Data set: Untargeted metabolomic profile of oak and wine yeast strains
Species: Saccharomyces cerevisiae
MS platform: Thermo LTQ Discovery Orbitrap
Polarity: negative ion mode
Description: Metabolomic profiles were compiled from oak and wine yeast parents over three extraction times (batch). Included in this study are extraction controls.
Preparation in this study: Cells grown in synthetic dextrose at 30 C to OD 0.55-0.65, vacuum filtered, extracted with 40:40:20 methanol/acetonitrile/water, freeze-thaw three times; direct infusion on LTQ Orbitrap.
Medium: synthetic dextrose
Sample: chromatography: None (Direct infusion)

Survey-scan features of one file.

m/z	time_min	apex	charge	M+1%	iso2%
655.979	0.05	1.8e5	-	-	-
72.837	0.05	5.0e4	-	-	-
655.647	0.06	3.6e5	-	-	-
655.730	0.06	2.0e5	-	-	-
163.897	0.06	1.1e5	-	-	-
163.883	0.06	9.0e4	-	-	-
655.867	0.06	2.2e5	-	-	-
655.773	0.06	2.2e5	-	-	-
163.933	0.06	9.7e4	-	-	-
72.843	0.06	6.8e4	-	-	-
72.861	0.06	6.2e4	-	-	-
72.853	0.06	5.2e4	-	-	-
72.859	0.06	3.4e4	-	-	-
96.960	0.07	1.5e6	-	-	-
338.988	0.08	2.7e5	-	-	-
655.313	0.08	2.5e5	-	-	-
326.565	0.08	2.1e5	-	-	-
72.793	0.08	6.2e4	-	-	-
72.797	0.08	5.2e4	-	-	-
655.375	0.09	3.7e5	-	-	-
259.022	0.09	1.2e5	-	-	-
163.859	0.09	8.5e4	-	-	-
168.991	0.09	8.0e4	-	-	-
679.511	0.09	5.4e4	-	-	-
655.024	0.10	3.4e5	-	-	-
655.243	0.10	2.3e5	-	-	-
306.076	0.10	2.1e5	-	-	-
655.102	0.10	1.7e5	-	-	-
677.496	0.10	8.8e4	-	-	-
314.864	0.10	7.2e4	-	-	-
72.827	0.10	5.9e4	-	-	-
458.206	0.10	4.7e4	-	-	-
72.786	0.10	4.2e4	-	-	-
386.254	0.10	3.6e4	-	-	-
72.784	0.10	3.5e4	-	-	-
72.782	0.10	3.4e4	-	-	-
419.499	0.10	3.2e4	-	-	-
72.787	0.10	3.2e4	-	-	-
383.114	0.10	3.2e4	-	-	-
360.239	0.10	1.0e6	1	19	-
655.670	0.10	4.2e5	-	-	-
655.488	0.10	2.5e5	-	-	-
163.900	0.11	1.0e5	-	-	-
332.208	0.11	9.8e4	-	-	-
376.234	0.11	5.1e4	-	-	-
272.088	0.11	4.6e4	-	-	-
655.178	0.12	5.0e5	3	124	-
655.061	0.12	3.7e5	-	-	-
342.228	0.12	2.6e5	-	-	-
655.141	0.12	2.4e5	-	-	-
326.551	0.12	1.9e5	-	-	-
654.905	0.12	1.8e5	-	-	-
163.784	0.12	1.1e5	-	-	-
163.778	0.12	1.0e5	-	-	-
654.769	0.12	7.7e4	-	-	-
163.758	0.12	6.1e4	-	-	-
72.777	0.12	4.9e4	-	-	-
254.221	0.12	4.6e4	-	-	-
72.761	0.12	2.2e4	-	-	-
655.425	0.13	3.5e5	-	-	-
316.213	0.13	1.8e5	-	-	-
314.197	0.13	1.2e5	-	-	-
59.014	0.13	1.1e5	-	-	-
195.706	0.13	4.6e4	-	-	-
163.804	0.13	4.5e4	-	-	-
299.259	0.13	4.3e4	-	-	-
96.960	0.14	1.1e7	-	-	-
330.851	0.14	2.4e5	-	-	-
281.248	0.14	2.4e5	1	24	-
119.035	0.14	1.2e5	-	-	-
171.139	0.14	1.0e5	-	-	-
352.833	0.14	9.4e4	-	-	-
256.236	0.14	9.0e4	-	-	-
163.913	0.14	8.9e4	-	-	-
466.773	0.14	8.7e4	-	-	-
388.270	0.14	8.5e4	-	-	-
297.153	0.14	8.2e4	-	-	-
163.962	0.14	7.8e4	-	-	-
72.855	0.14	7.8e4	-	-	-
163.958	0.14	5.0e4	-	-	-
227.202	0.14	1.4e6	1	14	-
79.958	0.14	1.1e6	-	-	-
98.956	0.14	4.9e5	-	-	-
655.649	0.14	4.6e5	-	-	-
655.593	0.14	3.6e5	3	63	-
253.217	0.14	2.4e5	-	-	-
358.223	0.14	1.8e5	-	-	-
325.184	0.14	1.4e5	-	-	-
311.168	0.14	1.4e5	-	-	-
344.244	0.14	8.2e4	-	-	-
199.170	0.14	7.4e4	-	-	-
279.233	0.14	6.6e4	-	-	-
271.228	0.14	6.6e4	-	-	-
339.200	0.14	4.7e4	-	-	-
72.870	0.14	4.5e4	-	-	-
196.932	0.14	4.3e4	-	-	-
72.850	0.14	4.2e4	-	-	-
301.202	0.14	3.9e4	-	-	-
194.928	0.15	2.6e6	-	-	-
232.883	0.15	2.1e6	-	-	-
